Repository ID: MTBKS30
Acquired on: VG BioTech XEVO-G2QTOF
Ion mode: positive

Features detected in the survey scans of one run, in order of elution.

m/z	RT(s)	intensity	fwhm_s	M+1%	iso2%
142.957	22	1.7e2	1	-	-
182.963	22	1.3e2	1	-	-
156.966	23	2.3e2	2	-	-
143.954	23	1.2e2	2	-	-
153.128	23	1.3e2	2	-	-
159.964	23	4.1e2	5	-	-
159.969	24	3.5e2	3	-	-
145.952	24	1.3e2	4	-	-
182.984	25	4.0e2	8	10	-
145.932	25	1.5e2	4	-	-
163.939	25	3.1e2	2	-	-
156.966	25	1.7e2	2	-	-
117.932	26	2.1e2	6	-	-
139.962	26	2.8e2	7	-	-
142.962	26	2.2e2	2	-	-
147.932	26	1.3e2	5	-	-
128.970	27	1.5e2	2	-	-
97.970	27	1.5e2	4	-	-
186.956	28	7.1e2	35	13	5
159.969	28	2.7e2	3	-	-
171.994	28	1.4e2	5	-	-
118.942	28	2.5e2	5	-	-
184.984	28	2.5e2	5	-	-
107.951	28	1.3e2	3	-	-
156.966	30	2.0e2	3	-	-
158.003	30	1.3e2	3	-	-
159.964	31	2.7e2	2	-	-
118.939	31	2.0e2	5	-	-
156.970	31	1.4e2	2	-	-
147.929	31	1.2e2	2	-	-
143.963	32	2.4e2	3	-	-
163.939	32	3.7e2	1	-	-
149.935	32	1.3e2	3	-	-
171.989	33	1.5e2	2	-	-
184.987	33	1.6e2	12	-	-
135.947	34	3.9e2	1	-	-
97.967	34	2.0e2	6	-	-
184.991	34	1.4e2	4	-	-
163.941	35	2.4e2	3	-	-
110.019	35	1.2e2	2	-	-
184.982	36	1.8e2	6	-	-
118.940	36	1.7e2	2	-	-
97.967	36	2.0e2	1	-	-
161.968	36	1.2e2	2	-	-
182.983	37	4.6e2	1	16	-
171.990	37	1.5e2	6	-	-
145.927	37	2.5e2	3	-	-
145.956	37	1.7e2	2	-	-
96.960	38	1.8e2	3	-	-
182.965	38	1.8e2	3	-	-
223.066	38	1.6e2	4	-	-
118.940	40	2.1e2	3	-	-
107.951	40	1.8e2	5	-	-
142.958	40	1.5e2	6	-	-
97.969	40	1.3e2	4	-	-
182.986	40	3.8e2	8	-	-
143.958	40	1.8e2	3	-	-
149.930	40	1.6e2	6	-	-
186.981	40	1.4e2	6	-	-
117.934	41	2.4e2	6	-	-
113.960	41	1.8e2	2	-	-
147.932	41	1.6e2	2	-	-
95.044	43	1.5e2	6	-	-
232.921	43	1.3e2	4	-	-
94.045	44	7.1e2	5	-	-
296.942	44	5.8e2	5	-	-
88.990	44	4.6e2	5	-	-
309.977	44	3.2e2	5	-	-
66.018	44	3.1e2	5	-	-
83.037	44	2.5e2	6	-	-
94.545	44	2.4e2	6	-	-
255.936	44	2.3e2	4	-	-
74.531	44	2.3e2	3	-	-
74.032	44	2.1e2	5	-	-
100.024	44	2.0e2	3	-	-
115.988	45	6.4e2	6	-	-
134.997	45	4.9e2	5	-	-
116.986	45	4.0e2	5	-	-
106.999	45	2.4e2	6	-	-
70.978	45	1.2e2	5	-	-
120.065	53	5.5e2	5	-	-
176.104	53	4.8e2	6	-	-
98.984	53	2.9e2	7	-	-
134.080	53	2.7e2	6	-	-
117.054	56	5.9e2	5	-	-
157.053	56	2.5e2	12	-	-
157.049	57	6.9e2	7	-	-
69.034	57	6.6e2	6	-	-
115.039	57	5.8e2	14	-	-
275.994	57	4.7e2	9	-	-
186.078	57	3.7e2	7	-	-
99.045	57	3.5e2	7	-	-
1189.433	57	3.5e2	6	-	-
168.065	57	3.2e2	8	-	-
87.043	57	2.7e2	6	-	-
225.016	57	2.4e2	7	-	-
462.180	57	1.9e2	7	-	-
476.146	57	1.7e2	8	-	-
83.049	57	1.7e2	5	-	-
135.066	57	1.7e2	5	-	-
261.036	58	6.4e2	7	-	-
343.124	58	6.1e2	3	-	-
645.161	58	6.1e2	8	-	-
396.035	58	6.0e2	5	-	-
226.072	58	5.8e2	4	-	-
256.082	58	5.6e2	5	-	-
70.066	58	5.5e2	6	-	-
424.145	58	5.2e2	5	-	-
307.078	58	4.2e2	10	-	-
175.109	58	3.6e2	6	-	-
344.132	58	3.2e2	6	-	-
95.050	58	2.7e2	8	-	-
133.049	58	2.6e2	13	-	-
476.155	58	2.5e2	8	-	-
346.127	58	2.1e2	4	-	-
353.067	58	1.9e2	7	-	-
179.050	58	1.2e2	12	-	-
805.189	59	4.2e2	6	39	-
723.193	59	3.7e2	6	-	-
263.099	59	3.3e2	11	-	-
805.159	59	3.1e2	5	-	-
170.081	59	2.8e2	7	-	-
133.052	59	2.5e2	9	-	-
130.086	59	2.5e2	7	-	-
275.057	59	2.4e2	5	-	-
259.083	59	2.1e2	8	-	-
141.018	59	2.0e2	6	-	-
160.093	59	2.0e2	4	-	-
146.050	59	2.0e2	8	-	-
203.054	59	1.7e2	7	-	-
160.106	60	7.1e2	8	-	-
102.056	60	5.6e2	8	-	-
174.076	60	4.1e2	7	-	-
379.170	60	2.5e2	4	-	-
365.084	60	1.8e2	7	-	-
151.037	60	1.4e2	5	-	-
241.149	60	1.2e2	7	-	-
300.051	61	5.2e2	8	-	-
517.000	61	3.3e2	6	-	-
110.008	61	1.8e2	10	-	-
352.162	61	1.6e2	5	-	-
384.071	61	1.4e2	10	-	-
231.021	61	1.2e2	6	-	-
174.110	61	1.6e2	5	-	-
275.979	61	1.6e2	6	-	-
174.883	61	1.2e2	7	-	-
275.990	63	4.4e2	9	-	-
230.994	63	1.3e2	5	-	-
172.060	64	4.6e2	6	-	-
183.051	64	1.6e2	9	-	-
333.056	64	1.4e2	4	-	-
171.029	64	3.0e2	6	-	-
495.010	64	2.5e2	9	-	-
259.961	64	2.2e2	7	-	-
256.078	64	1.4e2	4	-	-
405.013	65	2.6e2	5	-	-
138.052	65	2.6e2	3	-	-
172.978	65	2.2e2	4	-	-
383.071	65	1.8e2	2	-	-
114.055	65	1.7e2	14	-	-
215.969	65	1.3e2	4	-	-
145.051	65	2.1e2	2	-	-
171.025	65	1.8e2	8	-	-
113.965	65	1.7e2	3	-	-
216.964	65	1.6e2	3	-	-
123.054	65	1.6e2	3	-	-
205.950	65	1.5e2	3	-	-
143.125	66	5.3e2	13	-	-
193.919	66	1.4e2	3	-	-
171.034	66	1.3e2	3	-	-
405.009	66	4.6e2	3	-	-
277.030	67	3.9e2	5	-	-
128.109	67	3.1e2	2	-	-
230.988	67	2.4e2	2	-	-
264.019	67	1.7e2	6	-	-
206.097	67	1.3e2	2	-	-
144.977	67	1.2e2	3	-	-
138.058	67	1.7e2	2	-	-
172.096	67	1.6e2	4	-	-
134.044	67	1.3e2	7	-	-
153.127	67	1.2e2	3	-	-
265.012	67	1.2e2	3	-	-
205.955	67	1.9e2	3	-	-
131.033	68	1.5e2	8	-	-
216.963	68	1.2e2	7	-	-
158.960	68	4.7e2	4	-	-
335.068	68	3.1e2	3	-	-
100.038	68	2.0e2	2	-	-
264.099	68	1.8e2	1	-	-
184.984	68	1.3e2	4	-	-
246.096	68	3.5e2	7	-	-
113.963	68	2.3e2	5	-	-
344.095	68	2.1e2	3	-	-
192.050	68	1.6e2	2	-	-
349.960	68	1.4e2	2	-	-
115.036	69	3.3e2	3	-	-
216.967	69	1.8e2	3	-	-
245.947	69	1.3e2	2	-	-
97.027	69	1.6e2	1	-	-
300.046	69	1.4e2	2	-	-
174.073	69	2.2e2	1	-	-
189.042	69	4.6e2	2	-	-
264.111	69	3.1e2	3	-	-
145.048	69	2.3e2	1	-	-
161.042	69	1.8e2	2	-	-
335.060	70	1.8e2	4	-	-
175.023	70	1.6e2	2	-	-
263.050	70	1.3e2	2	-	-
186.042	70	1.2e2	2	-	-
202.951	70	3.4e2	6	-	-
116.073	70	3.1e2	1	-	-
144.095	70	1.4e2	2	-	-
146.080	70	3.8e2	2	-	-
171.028	70	1.7e2	3	-	-
210.926	70	1.3e2	4	-	-
307.083	70	1.8e2	2	-	-
193.916	70	1.6e2	3	-	-
139.040	70	1.4e2	3	-	-
130.044	70	1.3e2	6	-	-
129.020	71	3.5e2	4	-	-
128.945	71	1.3e2	3	-	-
116.068	71	2.7e2	3	-	-
275.994	71	2.1e2	6	-	-
189.098	71	1.2e2	5	-	-
143.124	72	3.0e2	3	-	-
259.957	72	2.5e2	3	-	-
143.035	73	4.3e2	4	-	-
260.966	73	1.2e2	4	-	-
162.077	73	4.3e2	4	-	-
101.023	73	2.3e2	5	-	-
146.086	73	2.3e2	3	-	-
72.080	73	1.9e2	4	-	-
124.039	73	4.2e2	3	-	-
142.085	73	3.3e2	5	-	-
335.072	73	2.0e2	4	-	-
130.967	74	4.8e2	5	-	-
256.082	74	3.8e2	3	-	-
308.095	74	2.3e2	3	-	-
206.102	74	2.0e2	5	-	-
349.958	74	1.2e2	4	-	-
174.077	74	2.3e2	5	-	-
193.920	74	1.6e2	3	-	-
98.985	74	1.6e2	2	-	-
160.096	74	1.2e2	3	-	-
152.055	74	1.5e2	2	-	-
157.008	74	2.1e2	2	-	-
133.052	74	1.4e2	2	-	-
405.002	74	1.2e2	1	-	-
128.950	74	4.6e2	4	-	-
111.006	74	1.4e2	2	-	-
215.138	75	7.2e2	3	17	-
146.092	75	2.2e2	3	-	-
135.944	75	1.8e2	9	-	-
70.064	75	1.6e2	2	-	-
259.963	75	2.1e2	8	-	-
113.962	75	1.9e2	9	-	-
210.922	75	1.4e2	1	-	-
146.082	76	2.9e2	3	-	-
203.056	76	1.7e2	2	-	-
246.094	76	2.7e2	2	-	-
152.071	76	1.3e2	2	-	-
405.012	76	1.6e2	3	-	-
175.023	76	1.4e2	5	-	-
147.029	76	1.2e2	3	-	-
337.088	77	7.2e2	2	-	-
102.054	77	1.3e2	3	-	-
158.962	77	6.7e2	15	-	-
85.027	77	1.5e2	10	-	-
153.077	77	1.4e2	3	-	-
110.004	77	1.4e2	2	-	-
450.013	77	1.3e2	1	-	-
135.065	77	1.2e2	2	-	-
70.065	77	6.5e2	3	-	-
352.046	77	2.6e2	1	-	-
172.063	77	1.9e2	3	-	-
645.178	77	1.5e2	3	-	-
101.062	77	1.2e2	2	-	-
129.108	78	5.8e2	2	-	-
142.085	78	4.8e2	5	-	-
201.953	78	2.0e2	2	-	-
198.148	78	1.7e2	6	-	-
85.030	78	1.6e2	5	-	-
151.037	78	1.5e2	5	-	-
109.030	78	1.4e2	6	-	-
344.086	78	1.3e2	8	-	-
166.086	78	1.5e2	3	-	-
141.017	78	1.4e2	3	-	-
337.074	78	1.6e2	6	-	-
176.090	78	1.5e2	1	-	-
101.058	78	1.2e2	6	-	-
100.038	79	4.7e2	7	-	-
322.037	79	1.4e2	2	-	-
315.008	79	1.4e2	6	-	-
343.115	79	5.2e2	2	29	-
300.050	79	4.8e2	6	-	-
381.079	79	4.2e2	6	-	-
150.057	79	3.7e2	5	-	-
277.030	79	3.7e2	11	-	-
377.047	79	2.3e2	4	-	-
99.044	79	1.9e2	5	-	-
117.053	79	1.9e2	6	-	-
226.070	80	6.2e2	6	21	-
576.093	80	2.6e2	5	-	-
345.124	82	3.7e2	5	-	-
220.118	82	2.8e2	4	-	-
162.076	82	2.5e2	7	-	-
307.080	82	2.3e2	3	-	-
525.191	82	2.2e2	5	-	-
133.030	82	1.6e2	5	-	-
442.153	82	6.6e2	6	-	-
524.172	82	2.8e2	5	40	-
233.987	83	2.6e2	6	-	-
442.171	83	1.9e2	5	-	-
305.963	83	1.5e2	6	-	-
100.040	83	5.3e2	5	-	-
102.058	83	1.8e2	7	-	-
179.051	83	1.5e2	7	-	-
172.977	83	1.3e2	6	-	-
161.044	83	1.2e2	7	-	-
332.016	83	1.2e2	6	-	-
291.947	84	1.5e2	5	-	-
263.021	84	1.2e2	3	-	-
229.155	84	5.4e2	7	-	-
174.113	84	1.5e2	6	-	-
309.166	84	1.3e2	2	-	-
182.984	84	1.3e2	9	-	-
350.029	84	1.3e2	6	-	-
189.036	84	2.2e2	2	-	-
206.104	84	1.4e2	4	-	-
304.070	84	1.4e2	2	-	-
247.104	85	2.8e2	3	-	-
382.021	85	2.2e2	4	-	-
337.099	85	1.5e2	4	-	-
284.128	85	1.2e2	7	-	-
317.025	85	1.4e2	8	-	-
167.080	86	2.0e2	3	-	-
362.143	86	1.3e2	3	-	-
153.123	86	1.2e2	3	-	-
347.143	86	5.6e2	7	-	-
116.073	86	2.2e2	11	-	-
234.986	86	1.2e2	3	-	-
580.124	86	1.2e2	3	-	-
162.076	86	5.6e2	4	-	-
352.046	86	2.2e2	3	-	-
347.138	87	4.2e2	4	-	-
102.055	87	3.2e2	7	-	-
382.171	87	2.4e2	7	-	-
116.069	87	2.0e2	7	-	-
189.039	87	2.0e2	6	-	-
101.058	87	1.8e2	6	-	-
154.088	87	1.7e2	4	-	-
151.039	87	1.2e2	7	-	-
233.980	87	3.3e2	7	-	-
154.084	87	2.1e2	5	-	-
137.060	87	1.6e2	9	-	-
300.138	87	1.2e2	5	-	-
115.040	88	1.5e2	5	-	-
277.031	88	2.9e2	7	-	-
335.081	88	1.6e2	4	-	-
85.029	88	1.4e2	6	-	-
111.008	90	3.0e2	5	-	-
201.955	90	2.4e2	9	-	-
335.940	90	2.3e2	7	-	-
176.124	90	1.9e2	6	-	-
113.963	90	1.4e2	7	-	-
381.083	91	2.1e2	6	-	-
175.023	91	1.8e2	5	-	-
393.985	91	1.3e2	7	-	-
110.009	91	3.0e2	5	-	-
143.034	91	1.8e2	4	-	-
322.152	91	1.7e2	4	-	-
148.066	91	1.2e2	2	-	-
139.002	91	6.2e2	7	-	-
130.055	91	1.7e2	3	-	-
291.952	92	4.7e2	6	-	-
147.027	92	2.4e2	3	-	-
111.012	92	1.4e2	3	-	-
120.062	92	1.3e2	2	-	-
229.155	93	2.8e2	4	-	-
288.149	93	1.7e2	3	-	-
147.033	93	1.4e2	3	-	-
241.157	93	2.7e2	11	-	-
282.119	93	2.3e2	3	-	-
189.092	93	1.9e2	11	-	-
288.141	93	1.7e2	6	-	-
664.117	94	1.6e2	8	-	-
170.086	94	1.3e2	7	-	-
233.983	94	2.7e2	3	-	-
176.127	94	1.8e2	2	-	-
428.036	94	1.8e2	2	-	-
247.103	94	2.1e2	2	-	-
189.099	95	1.8e2	2	-	-
232.151	95	1.4e2	7	-	-
256.127	95	4.2e2	7	-	-
146.081	95	3.4e2	10	-	-
170.081	95	3.1e2	4	-	-
344.094	95	2.6e2	2	-	-
332.560	95	1.6e2	3	-	-
381.079	95	1.6e2	2	-	-
201.952	95	1.4e2	5	-	-
